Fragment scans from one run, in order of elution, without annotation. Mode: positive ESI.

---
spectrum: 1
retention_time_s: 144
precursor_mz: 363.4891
mz: [126.124, 158.971, 159.114, 161.131, 173.133, 174.968, 176.983, 186.968, 188.985, 198.971, 200.984, 210.969, 216.981, 232.993, 234.990, 248.967, 252.999, 255.212, 273.219, 277.000, 289.004, 313.002]
ab: [93, 170, 116, 409, 124, 177, 180, 252, 99, 177, 91, 135, 396, 100, 1000, 123, 115, 322, 150, 531, 221, 283]

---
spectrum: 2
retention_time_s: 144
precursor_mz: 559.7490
mz: [149.095, 161.131, 163.112, 237.027, 255.211, 326.690, 345.051, 363.060, 389.708, 416.353, 417.357, 457.205, 457.707, 470.731, 479.137, 519.254, 527.764, 528.268, 528.771, 529.272, 536.755, 557.777]
ab: [307, 474, 152, 278, 296, 158, 159, 418, 250, 565, 146, 727, 345, 240, 211, 220, 1000, 799, 389, 185, 254, 157]

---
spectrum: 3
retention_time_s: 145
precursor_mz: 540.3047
mz: [97.028, 109.030, 114.090, 126.128, 127.038, 144.139, 145.047, 147.116, 161.134, 177.060, 205.029, 225.032, 247.037, 255.209, 256.215, 273.221, 319.069, 349.073, 378.027, 414.331, 416.352, 417.355]
ab: [96, 102, 226, 112, 181, 106, 197, 321, 129, 95, 96, 135, 148, 423, 133, 262, 114, 306, 96, 103, 1000, 185]

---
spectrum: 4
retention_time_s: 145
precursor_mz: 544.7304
mz: [127.037, 145.047, 147.118, 161.131, 163.060, 185.961, 234.989, 255.209, 256.214, 273.219, 275.994, 277.002, 287.995, 288.998, 290.003, 378.024, 379.024, 398.343, 414.337, 416.352, 417.354, 474.354]
ab: [51, 111, 53, 124, 54, 68, 67, 259, 54, 127, 332, 81, 56, 84, 51, 96, 56, 79, 118, 1000, 197, 72]

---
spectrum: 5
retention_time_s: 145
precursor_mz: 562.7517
mz: [161.013, 161.132, 176.032, 177.006, 201.003, 219.018, 237.027, 255.209, 273.221, 276.995, 313.002, 345.051, 363.059, 379.035, 381.072, 416.352, 417.348, 423.090, 458.362, 528.776, 537.261, 560.389]
ab: [161, 171, 135, 133, 169, 169, 425, 282, 215, 167, 134, 163, 539, 138, 138, 1000, 372, 165, 218, 214, 150, 146]

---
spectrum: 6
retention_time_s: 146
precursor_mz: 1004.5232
mz: [97.025, 114.089, 115.039, 133.049, 145.050, 163.061, 241.069, 255.209, 273.221, 295.098, 398.342, 416.351, 417.355, 435.272, 578.408, 579.411, 872.487, 986.540, 1002.524]
ab: [206, 123, 281, 226, 135, 160, 128, 518, 373, 203, 275, 1000, 176, 236, 264, 133, 122, 174, 257]

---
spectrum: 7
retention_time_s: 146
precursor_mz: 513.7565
mz: [85.026, 97.027, 105.069, 109.100, 114.089, 115.037, 124.112, 126.126, 145.047, 145.101, 147.116, 161.132, 162.135, 255.213, 416.350, 417.356, 442.200, 442.700, 449.125, 504.764, 505.264, 505.757]
ab: [99, 145, 94, 88, 79, 150, 152, 143, 78, 82, 143, 778, 81, 328, 1000, 186, 490, 119, 358, 329, 218, 138]

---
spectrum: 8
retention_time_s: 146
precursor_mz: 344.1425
mz: [117.033, 119.050, 145.028, 146.031, 149.058, 151.075, 177.054, 178.056]
ab: [216, 46, 899, 116, 161, 152, 1000, 57]

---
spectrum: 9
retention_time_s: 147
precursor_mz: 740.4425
mz: [114.091, 126.126, 127.039, 145.048, 147.116, 159.117, 161.132, 163.059, 255.211, 256.215, 273.221, 274.225, 398.343, 416.353, 597.322, 722.448, 723.449, 724.454]
ab: [159, 65, 81, 260, 83, 71, 209, 89, 1000, 189, 202, 54, 72, 86, 63, 546, 202, 55]

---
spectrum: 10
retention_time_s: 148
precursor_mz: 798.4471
mz: [145.047, 149.093, 161.133, 163.056, 255.212, 256.212, 273.222, 396.328, 414.346, 416.351, 597.323, 709.402, 713.909, 720.439, 736.420, 738.440, 739.437, 740.429, 780.462]
ab: [113, 65, 73, 42, 424, 97, 95, 44, 74, 46, 71, 110, 57, 48, 62, 1000, 392, 109, 93]

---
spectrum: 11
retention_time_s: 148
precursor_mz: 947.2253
mz: [167.068, 207.064, 208.070, 301.036, 302.052, 303.084, 321.097, 327.049, 353.026, 371.041, 479.102, 485.071, 486.073, 507.098, 525.097, 603.097, 621.114, 622.126, 639.063, 639.136, 640.141, 641.139]
ab: [63, 393, 97, 240, 49, 122, 49, 58, 55, 48, 98, 214, 64, 55, 49, 72, 139, 70, 56, 1000, 285, 49]

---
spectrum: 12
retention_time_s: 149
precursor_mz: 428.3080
mz: [117.069, 124.107, 143.087, 145.055, 145.096, 157.099, 161.134, 163.038, 173.093, 182.038, 267.183, 268.177, 269.182, 271.205, 273.218, 285.184, 339.225, 410.305, 410.341, 411.342, 416.354, 428.314]
ab: [89, 63, 123, 57, 75, 73, 113, 58, 140, 55, 200, 110, 66, 175, 77, 102, 68, 387, 333, 161, 210, 1000]

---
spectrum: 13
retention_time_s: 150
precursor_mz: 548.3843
mz: [109.099, 114.090, 115.037, 126.126, 147.114, 161.130, 173.128, 255.210, 256.214, 257.219, 273.217, 405.262, 416.354, 417.353, 494.001, 530.383, 531.387, 532.383]
ab: [61, 139, 83, 76, 197, 215, 41, 1000, 152, 44, 53, 291, 126, 67, 40, 518, 188, 50]

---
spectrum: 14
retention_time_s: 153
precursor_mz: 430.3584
mz: [105.066, 107.081, 133.098, 138.130, 140.144, 148.117, 159.117, 161.132, 181.075, 253.192, 254.198, 255.210, 256.220, 271.201, 273.218, 274.223, 285.183, 410.302, 412.357, 413.366, 414.344, 428.315]
ab: [111, 172, 498, 288, 247, 138, 203, 890, 123, 241, 121, 443, 187, 146, 558, 246, 314, 305, 1000, 352, 120, 327]

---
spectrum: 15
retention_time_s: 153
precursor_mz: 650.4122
mz: [121.098, 149.096, 161.132, 162.125, 163.111, 181.042, 216.123, 255.212, 256.213, 273.190, 435.272, 436.295, 547.361, 548.366, 558.383, 559.377, 576.387, 577.396, 578.398, 622.031, 632.408, 650.421]
ab: [65, 211, 70, 125, 100, 71, 119, 508, 238, 63, 312, 62, 221, 117, 87, 70, 1000, 430, 84, 65, 149, 307]

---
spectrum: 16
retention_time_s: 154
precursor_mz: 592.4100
mz: [97.026, 138.127, 140.125, 140.142, 145.095, 147.040, 147.093, 147.116, 159.116, 161.131, 162.137, 199.148, 217.074, 255.210, 256.216, 273.221, 295.079, 435.269, 574.410, 575.413, 576.406, 590.390]
ab: [54, 96, 72, 197, 67, 74, 65, 115, 184, 503, 70, 68, 64, 1000, 142, 150, 58, 85, 953, 443, 139, 57]

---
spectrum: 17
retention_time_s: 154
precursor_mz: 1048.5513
mz: [133.049, 163.051, 177.058, 209.079, 255.213, 273.218, 285.189, 326.112, 337.106, 388.155, 430.373, 756.819, 793.211, 1031.559, 1046.560]
ab: [627, 710, 876, 697, 1000, 745, 566, 662, 800, 538, 965, 545, 586, 552, 655]

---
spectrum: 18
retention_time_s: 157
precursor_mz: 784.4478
mz: [161.128, 207.064, 208.069, 255.212, 256.216, 273.220, 307.097, 325.106, 351.088, 369.119, 370.118, 462.195, 641.331, 766.453, 767.449, 782.446]
ab: [60, 1000, 115, 273, 67, 48, 52, 363, 112, 200, 78, 126, 103, 194, 82, 46]

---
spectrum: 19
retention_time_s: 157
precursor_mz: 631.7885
mz: [105.070, 126.125, 127.132, 133.104, 145.106, 147.120, 159.115, 161.130, 175.042, 177.051, 207.065, 208.070, 255.210, 325.113, 337.104, 369.115, 416.350, 417.355, 578.410, 579.415, 622.805, 623.296]
ab: [60, 52, 68, 63, 54, 47, 74, 232, 162, 128, 1000, 186, 126, 59, 46, 127, 377, 126, 75, 76, 54, 91]

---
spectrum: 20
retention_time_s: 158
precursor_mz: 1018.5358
mz: [85.030, 147.042, 254.169, 304.059, 416.352, 598.780]
ab: [615, 615, 578, 630, 1000, 578]

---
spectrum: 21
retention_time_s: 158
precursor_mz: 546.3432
mz: [110.069, 156.076, 157.079, 319.241, 337.253, 446.319, 492.322, 493.328, 510.331, 511.334, 528.342, 529.347]
ab: [330, 1000, 76, 52, 150, 44, 351, 127, 353, 148, 249, 90]

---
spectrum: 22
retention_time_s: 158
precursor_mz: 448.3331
mz: [114.089, 121.099, 124.111, 126.126, 135.114, 145.100, 147.114, 159.114, 161.132, 173.132, 187.147, 191.109, 231.138, 251.174, 269.191, 270.194, 275.200, 287.202, 288.202, 305.212, 430.330, 431.333]
ab: [182, 80, 89, 77, 77, 181, 78, 99, 110, 244, 95, 129, 76, 79, 170, 95, 102, 1000, 151, 289, 822, 302]

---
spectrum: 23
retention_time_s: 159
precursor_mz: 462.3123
mz: [109.064, 114.089, 126.127, 133.097, 137.056, 144.141, 147.114, 159.107, 195.115, 211.152, 237.162, 255.174, 256.178, 273.184, 274.184, 281.181, 283.169, 301.179, 302.180, 319.188, 444.310, 445.314]
ab: [51, 113, 132, 52, 54, 57, 48, 67, 78, 49, 225, 222, 82, 1000, 91, 110, 186, 725, 264, 171, 672, 272]

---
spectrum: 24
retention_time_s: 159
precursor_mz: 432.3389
mz: [93.068, 105.071, 121.100, 123.081, 133.100, 140.106, 147.116, 149.094, 159.115, 161.130, 162.135, 163.110, 227.178, 255.211, 273.222, 274.220, 289.222, 385.309, 414.334, 415.341, 430.343, 432.345]
ab: [73, 85, 103, 89, 105, 127, 82, 123, 80, 550, 74, 118, 75, 352, 1000, 151, 104, 110, 996, 299, 87, 701]

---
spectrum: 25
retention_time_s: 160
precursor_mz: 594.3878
mz: [96.081, 121.063, 147.116, 159.112, 161.132, 164.072, 201.056, 255.165, 255.208, 256.210, 267.102, 273.218, 293.077, 294.088, 335.168, 416.347, 430.168, 435.273, 458.154, 576.388, 577.397, 592.379]
ab: [120, 252, 115, 186, 254, 187, 364, 107, 956, 222, 440, 216, 522, 109, 131, 141, 604, 209, 237, 1000, 537, 197]

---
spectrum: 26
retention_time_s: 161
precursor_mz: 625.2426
mz: [201.054, 323.091, 460.175, 475.994, 477.989, 540.007, 541.009, 558.016, 622.029, 623.032]
ab: [74, 58, 55, 41, 65, 154, 43, 59, 1000, 324]

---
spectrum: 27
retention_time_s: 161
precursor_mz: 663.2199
mz: [107.086, 147.037, 177.049, 253.142, 254.092, 255.210, 283.123, 313.000, 356.211, 421.103, 444.182, 551.320, 602.026, 622.024, 663.229]
ab: [39, 40, 130, 44, 40, 50, 41, 39, 42, 68, 42, 54, 80, 118, 1000]

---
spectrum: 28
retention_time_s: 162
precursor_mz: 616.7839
mz: [114.088, 147.041, 151.040, 161.134, 164.072, 177.055, 178.060, 253.195, 255.209, 335.167, 339.216, 398.344, 413.974, 416.357, 455.996, 471.236, 475.994, 477.992, 540.006, 558.028, 576.374, 579.415]
ab: [87, 104, 101, 199, 95, 1000, 186, 113, 120, 113, 134, 92, 97, 259, 107, 88, 84, 129, 324, 127, 141, 111]

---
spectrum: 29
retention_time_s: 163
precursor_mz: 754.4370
mz: [93.070, 119.086, 121.060, 121.103, 177.052, 255.201, 256.217, 289.116, 339.108, 342.080, 343.172, 398.353, 416.346, 461.244, 568.152, 611.324, 622.031, 736.465, 737.442, 754.448]
ab: [47, 47, 44, 53, 410, 102, 48, 45, 97, 46, 48, 44, 84, 44, 45, 57, 57, 46, 85, 1000]

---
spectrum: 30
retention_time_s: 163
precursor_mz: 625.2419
mz: [477.989, 540.006, 541.010, 558.017, 622.029, 623.031]
ab: [58, 158, 45, 51, 1000, 345]

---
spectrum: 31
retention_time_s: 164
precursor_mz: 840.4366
mz: [137.062, 147.043, 205.066, 279.100, 284.128, 366.149, 416.352, 486.075, 488.168, 622.035, 635.231]
ab: [842, 842, 916, 916, 969, 895, 1000, 895, 937, 811, 811]

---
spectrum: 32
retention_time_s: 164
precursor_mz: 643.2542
mz: [121.063, 133.026, 137.056, 145.029, 147.045, 149.058, 161.059, 175.039, 177.054, 178.060, 201.053, 233.061, 265.082, 293.084, 307.091, 312.127, 325.108, 326.104, 462.188, 463.195, 602.029, 603.041]
ab: [296, 165, 91, 103, 109, 126, 120, 573, 1000, 106, 705, 85, 95, 96, 187, 106, 917, 223, 911, 268, 266, 83]

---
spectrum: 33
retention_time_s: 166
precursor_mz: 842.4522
mz: [162.005, 303.001, 367.124, 416.349, 840.423]
ab: [431, 421, 585, 508, 1000]

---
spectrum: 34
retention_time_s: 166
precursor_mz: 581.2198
mz: [127.128, 161.132, 163.040, 215.183, 237.095, 247.073, 255.212, 256.212, 265.087, 266.090, 291.068, 320.092, 402.170, 560.395, 561.391, 578.404, 579.410]
ab: [43, 137, 41, 43, 50, 135, 231, 53, 284, 73, 87, 51, 81, 134, 46, 1000, 775]

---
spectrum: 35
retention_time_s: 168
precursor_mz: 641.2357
mz: [121.063, 145.062, 177.055, 201.054, 233.057, 265.085, 270.113, 293.081, 294.085, 297.112, 307.096, 308.100, 323.091, 325.107, 326.110, 351.085, 352.090, 380.114, 460.176, 462.192, 488.164, 602.026]
ab: [54, 49, 52, 158, 45, 86, 46, 208, 65, 63, 342, 56, 65, 1000, 229, 646, 155, 73, 62, 90, 43, 51]

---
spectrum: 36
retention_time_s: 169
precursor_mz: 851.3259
mz: [151.074, 164.074, 165.069, 177.051, 233.079, 244.103, 259.089, 271.098, 272.097, 288.100, 297.078, 301.108, 302.114, 303.079, 303.121, 304.126, 309.091, 329.102, 351.086, 417.350, 466.185, 467.186]
ab: [59, 125, 58, 115, 56, 72, 68, 158, 78, 118, 65, 565, 86, 51, 1000, 91, 60, 255, 57, 63, 440, 117]

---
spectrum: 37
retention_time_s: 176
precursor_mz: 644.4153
mz: [121.062, 133.026, 156.076, 164.071, 175.038, 201.057, 207.079, 254.152, 295.102, 308.067, 309.070, 323.090, 325.106, 337.249, 351.087, 352.089, 489.170, 510.331, 602.025, 626.414, 627.413, 644.425]
ab: [268, 105, 348, 102, 148, 117, 116, 259, 110, 296, 199, 103, 185, 93, 549, 216, 120, 112, 114, 444, 182, 1000]

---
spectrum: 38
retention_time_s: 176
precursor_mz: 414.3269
mz: [84.079, 112.074, 131.086, 133.096, 135.114, 145.024, 147.117, 159.118, 161.131, 162.139, 163.112, 191.039, 202.104, 223.098, 251.092, 253.190, 255.213, 271.201, 273.220, 367.184, 396.333, 398.341]
ab: [323, 1000, 200, 225, 280, 183, 276, 518, 945, 208, 180, 227, 174, 183, 185, 357, 420, 191, 646, 425, 310, 626]

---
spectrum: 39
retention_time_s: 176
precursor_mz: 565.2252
mz: [147.044, 263.072, 265.082, 282.112, 291.066, 292.069, 309.110, 416.349, 428.148]
ab: [258, 167, 85, 139, 1000, 153, 46, 41, 82]

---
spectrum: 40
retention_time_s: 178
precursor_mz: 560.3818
mz: [98.973, 134.104, 142.086, 145.101, 147.124, 159.116, 177.155, 185.131, 208.146, 255.212, 256.221, 266.022, 303.048, 321.080, 417.353, 440.359, 542.383, 543.382]
ab: [203, 262, 199, 201, 192, 400, 181, 174, 224, 1000, 264, 187, 187, 210, 187, 461, 393, 303]

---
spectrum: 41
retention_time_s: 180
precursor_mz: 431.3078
mz: [100.046, 112.074, 147.116, 157.097, 159.119, 161.132, 162.137, 163.113, 189.007, 213.161, 255.212, 256.206, 271.206, 273.222, 274.192, 274.224, 293.119, 396.327, 412.324, 413.322, 414.336, 415.337]
ab: [73, 102, 193, 74, 141, 988, 115, 72, 71, 93, 442, 127, 96, 833, 92, 225, 77, 74, 114, 161, 1000, 276]

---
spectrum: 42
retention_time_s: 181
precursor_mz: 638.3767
mz: [121.063, 128.069, 142.086, 147.117, 154.082, 161.130, 164.105, 173.134, 225.159, 255.213, 281.221, 293.079, 299.239, 307.095, 325.107, 351.085, 352.089, 572.353, 574.376, 575.373, 602.025, 605.391]
ab: [103, 755, 343, 145, 122, 123, 142, 93, 92, 177, 123, 173, 86, 248, 1000, 540, 88, 204, 457, 222, 179, 166]

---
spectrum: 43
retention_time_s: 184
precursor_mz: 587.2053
mz: [140.060, 177.127, 246.076, 251.054, 265.086, 277.996, 282.105, 339.225, 417.363, 487.097, 558.012, 569.188]
ab: [255, 258, 245, 264, 270, 245, 248, 248, 264, 242, 1000, 280]

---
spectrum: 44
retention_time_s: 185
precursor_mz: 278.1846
mz: [91.053, 103.052, 105.068, 115.053, 117.068, 129.067, 141.068, 155.084, 178.077, 179.084, 191.085, 192.091, 193.099, 203.085, 204.093, 205.101, 206.104, 217.100, 218.108, 219.112, 233.132, 234.136]
ab: [179, 67, 329, 160, 457, 144, 95, 303, 364, 434, 1000, 303, 151, 393, 348, 645, 100, 155, 722, 153, 687, 123]

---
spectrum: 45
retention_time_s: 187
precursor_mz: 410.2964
mz: [121.060, 121.094, 159.126, 171.082, 172.074, 173.095, 199.104, 209.075, 223.093, 230.070, 247.083, 267.123, 267.171, 269.099, 321.208, 339.221, 340.218, 351.187, 375.211, 377.279, 392.293, 393.278]
ab: [299, 297, 197, 558, 287, 432, 212, 266, 215, 202, 404, 269, 514, 217, 215, 598, 225, 243, 266, 243, 1000, 269]

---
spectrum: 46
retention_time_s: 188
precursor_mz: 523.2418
mz: [107.048, 167.072, 177.055, 189.094, 197.076, 199.065, 203.053, 259.078, 325.090, 336.094, 363.212, 366.227, 373.147, 377.131, 455.186, 521.299]
ab: [573, 474, 739, 448, 406, 401, 521, 1000, 474, 526, 531, 458, 510, 411, 469, 427]

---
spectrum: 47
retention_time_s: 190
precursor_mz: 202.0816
mz: [103.053, 115.052, 117.068, 118.073, 127.053, 145.064, 146.066, 155.058, 156.063]
ab: [188, 222, 497, 60, 203, 1000, 117, 802, 117]

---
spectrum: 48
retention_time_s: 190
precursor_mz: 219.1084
mz: [91.054, 103.053, 115.051, 117.069, 126.045, 127.052, 145.064, 146.068, 155.060]
ab: [44, 144, 103, 293, 44, 119, 1000, 185, 425]

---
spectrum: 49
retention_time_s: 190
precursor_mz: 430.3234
mz: [112.075, 161.131, 271.204, 412.320, 413.322, 414.321]
ab: [205, 76, 139, 1000, 303, 46]

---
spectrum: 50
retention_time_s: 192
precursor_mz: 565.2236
mz: [121.064, 147.042, 171.042, 219.079, 223.074, 237.091, 247.076, 248.078, 263.069, 265.086, 266.089, 291.064, 292.068, 402.170]
ab: [136, 44, 74, 61, 45, 113, 292, 55, 168, 1000, 194, 491, 96, 97]

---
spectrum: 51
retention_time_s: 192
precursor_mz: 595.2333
mz: [111.114, 121.064, 147.045, 161.057, 175.042, 177.048, 217.065, 234.062, 235.075, 253.084, 263.071, 264.077, 267.101, 268.111, 277.085, 293.081, 295.095, 296.098, 321.073, 322.080, 432.178, 433.185]
ab: [50, 83, 72, 142, 50, 43, 84, 56, 79, 56, 99, 43, 198, 87, 202, 218, 1000, 261, 342, 75, 92, 48]

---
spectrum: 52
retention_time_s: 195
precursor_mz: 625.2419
mz: [201.054, 265.086, 293.080, 307.096, 308.100, 325.107, 326.110, 351.087, 352.088, 393.972, 455.989, 462.191, 477.990, 540.005, 541.009, 558.017, 622.029, 623.032]
ab: [69, 64, 120, 194, 46, 508, 104, 291, 58, 44, 40, 64, 70, 168, 51, 59, 1000, 359]

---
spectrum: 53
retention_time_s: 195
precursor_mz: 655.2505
mz: [121.064, 151.074, 177.055, 194.079, 201.054, 211.131, 237.097, 264.082, 266.089, 292.073, 293.079, 297.114, 307.096, 308.096, 323.088, 325.106, 326.108, 351.085, 352.091, 462.188, 463.190, 622.023]
ab: [76, 183, 143, 292, 120, 54, 49, 49, 56, 55, 189, 57, 292, 59, 80, 1000, 232, 555, 193, 220, 52, 50]

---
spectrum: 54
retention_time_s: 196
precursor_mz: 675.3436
mz: [109.098, 133.100, 135.117, 147.116, 161.129, 163.058, 163.154, 175.148, 185.129, 215.179, 231.211, 241.194, 259.207, 260.209, 277.213, 333.240, 351.251, 352.261, 416.357, 578.408, 579.413, 602.020]
ab: [97, 147, 234, 150, 159, 98, 99, 147, 112, 110, 120, 193, 1000, 288, 231, 301, 557, 178, 147, 205, 120, 105]

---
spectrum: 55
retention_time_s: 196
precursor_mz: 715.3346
mz: [177.051, 203.055, 216.119, 282.266, 335.155, 365.103, 421.129, 441.135, 469.195, 487.214, 553.297, 554.286, 622.022, 679.163, 713.331]
ab: [403, 390, 288, 261, 264, 909, 502, 295, 376, 261, 1000, 261, 281, 624, 332]

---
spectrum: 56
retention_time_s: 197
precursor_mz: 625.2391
mz: [308.066, 351.085, 393.972, 477.990, 540.006, 541.010, 558.017, 622.029, 623.032]
ab: [44, 91, 43, 67, 169, 50, 51, 1000, 354]

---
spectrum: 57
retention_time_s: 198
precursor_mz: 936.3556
mz: [121.066, 164.074, 226.121, 347.093, 349.103, 375.084, 471.144, 472.150, 486.154, 495.128, 513.170, 538.148, 608.228, 634.208, 635.206, 675.227, 771.290, 772.290, 773.295, 799.286, 800.284, 801.292]
ab: [106, 95, 92, 75, 65, 65, 257, 94, 83, 65, 88, 206, 142, 490, 122, 138, 618, 230, 90, 1000, 537, 132]

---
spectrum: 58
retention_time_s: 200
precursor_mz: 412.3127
mz: [114.088, 119.087, 121.098, 126.125, 133.099, 145.102, 147.116, 157.102, 161.132, 173.095, 175.112, 213.162, 253.194, 269.190, 270.198, 271.204, 272.208, 273.229, 394.307, 396.325, 397.323, 410.291]
ab: [187, 109, 109, 147, 116, 266, 122, 256, 139, 136, 189, 134, 1000, 531, 143, 746, 105, 115, 427, 907, 100, 115]

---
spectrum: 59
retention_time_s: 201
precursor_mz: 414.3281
mz: [109.100, 114.089, 121.099, 124.111, 126.127, 133.100, 145.099, 147.116, 151.110, 157.100, 159.115, 171.115, 175.111, 197.132, 211.147, 253.194, 254.198, 271.205, 272.209, 396.325, 397.328, 412.321]
ab: [93, 90, 148, 95, 125, 167, 133, 264, 92, 393, 239, 98, 190, 86, 87, 1000, 215, 664, 176, 912, 273, 81]

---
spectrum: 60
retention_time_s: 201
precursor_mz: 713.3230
mz: [133.099, 149.053, 150.097, 179.085, 191.103, 239.076, 265.083, 279.064, 285.178, 315.121, 326.180, 351.251, 551.267, 553.303, 669.294, 711.328, 711.414]
ab: [514, 328, 352, 340, 328, 316, 417, 449, 316, 340, 344, 599, 1000, 672, 360, 360, 372]

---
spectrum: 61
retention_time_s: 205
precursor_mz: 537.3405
mz: [110.070, 111.072, 119.051, 119.087, 121.062, 123.041, 151.075, 156.075, 157.082, 177.059, 203.051, 223.068, 229.154, 250.173, 319.094, 319.252, 337.255, 492.316, 493.321, 510.341, 528.347, 535.277]
ab: [510, 70, 69, 61, 80, 101, 70, 1000, 125, 89, 75, 63, 69, 84, 72, 72, 82, 199, 107, 124, 138, 85]

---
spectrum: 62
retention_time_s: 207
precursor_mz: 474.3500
mz: [145.101, 147.116, 149.096, 159.115, 161.131, 162.130, 163.111, 255.209, 256.213, 273.221, 274.224, 385.311, 386.313, 396.324, 397.321, 414.336, 415.341, 416.351, 456.344, 457.349, 474.354]
ab: [47, 79, 209, 50, 261, 51, 89, 280, 49, 1000, 242, 249, 57, 157, 64, 930, 300, 46, 106, 42, 303]

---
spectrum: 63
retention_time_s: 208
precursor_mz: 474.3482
mz: [131.084, 140.106, 145.101, 147.115, 149.095, 159.115, 161.131, 162.132, 163.111, 255.210, 256.212, 273.220, 274.224, 385.308, 386.313, 396.323, 397.324, 414.337, 415.340, 456.346]
ab: [81, 44, 48, 65, 203, 48, 317, 80, 99, 311, 86, 1000, 222, 218, 74, 134, 50, 725, 220, 109]

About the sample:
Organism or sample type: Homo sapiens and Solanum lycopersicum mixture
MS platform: maXis
Sample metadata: extract: 70/30 methanol/water, SPE Oasis HLB; material: mixture of human serum (NIST SRM 1950), human fecal extracts and tomato seedling extract; serum percent: 0
Dataset: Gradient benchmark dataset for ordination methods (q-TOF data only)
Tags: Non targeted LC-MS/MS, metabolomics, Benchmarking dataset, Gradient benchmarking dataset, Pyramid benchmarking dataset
